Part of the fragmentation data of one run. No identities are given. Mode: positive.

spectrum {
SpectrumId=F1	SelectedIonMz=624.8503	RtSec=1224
158.9646;0.05 216.9212;0.06 226.9526;0.10 393.9701;0.05 477.9886;0.04 540.0037;0.13
541.0125;0.03 558.0210;0.04 622.0272;1.00 623.0297;0.21
}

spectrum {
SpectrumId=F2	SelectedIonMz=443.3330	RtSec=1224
106.9496;0.05 123.0442;0.05 186.0512;0.05 240.2285;0.05 271.1932;0.05 280.1442;0.05
335.1548;0.05 425.2660;0.06 441.3246;0.05 443.3340;1.00
}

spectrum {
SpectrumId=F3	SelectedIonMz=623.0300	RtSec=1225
158.9625;0.22 216.9236;0.24 226.9503;0.32 393.9698;0.18 413.9739;0.18 455.9885;0.17
477.9880;0.42 540.0068;1.00 558.0173;0.35 623.0343;0.98
}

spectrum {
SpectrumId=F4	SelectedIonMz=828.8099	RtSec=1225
140.0695;0.23 158.9628;0.11 216.9231;0.32 226.9497;1.00 352.8963;0.25 362.9266;0.13
420.8889;0.26 422.8748;0.09 760.4721;0.14 762.4988;0.12
}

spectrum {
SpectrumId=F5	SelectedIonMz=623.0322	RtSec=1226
226.9508;0.20 289.9418;0.14 393.9715;0.30 415.9727;0.13 455.9841;0.17 477.9888;0.29
540.0071;0.73 541.0052;0.13 558.0173;0.22 623.0286;1.00
}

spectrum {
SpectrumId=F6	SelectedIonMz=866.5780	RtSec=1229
97.0838;0.06 140.0709;0.06 189.0962;0.05 206.1038;0.09 304.0733;0.06 563.5045;1.00
564.5165;0.26 565.5102;0.11 662.9127;0.06 734.9828;0.05
}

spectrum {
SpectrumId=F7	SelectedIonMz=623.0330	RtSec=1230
351.9619;0.16 393.9713;0.21 413.9745;0.20 415.9732;0.17 455.9887;0.24 475.9946;0.17
477.9903;0.43 540.0060;0.95 558.0150;0.34 623.0344;1.00
}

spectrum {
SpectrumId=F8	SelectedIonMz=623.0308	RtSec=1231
331.9549;0.14 393.9702;0.25 415.9743;0.13 455.9894;0.15 475.9938;0.18 477.9876;0.35
540.0074;0.92 541.0153;0.13 558.0226;0.24 623.0293;1.00
}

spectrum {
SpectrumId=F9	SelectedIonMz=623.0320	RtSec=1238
331.9536;0.12 393.9702;0.21 413.9770;0.15 415.9720;0.14 455.9888;0.21 475.9932;0.20
477.9897;0.38 540.0069;1.00 558.0190;0.33 623.0310;1.00
}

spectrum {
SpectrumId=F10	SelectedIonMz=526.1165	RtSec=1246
120.0806;0.09 152.0561;1.00 169.1172;0.08 213.0165;0.26 344.1392;0.10 353.9893;0.09
357.0619;0.12 420.0480;0.08 447.0203;0.10 520.7368;0.08
}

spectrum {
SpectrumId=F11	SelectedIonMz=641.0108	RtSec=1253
395.1904;0.60 423.6781;0.62 459.0262;0.60 520.0685;0.67 534.2333;0.59 556.5566;0.73
588.8179;0.59 602.0288;1.00 631.8186;0.59 638.2748;0.95
}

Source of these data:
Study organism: Colostethus panamansis
Mass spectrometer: maXis
Run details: medium: R2A broth; setting: dorsal skin; extract: ethyl acetate
Title: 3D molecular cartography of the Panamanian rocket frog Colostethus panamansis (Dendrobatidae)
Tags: Colostethus panamansis, 3D molecular cartography, skin-associated bacteria
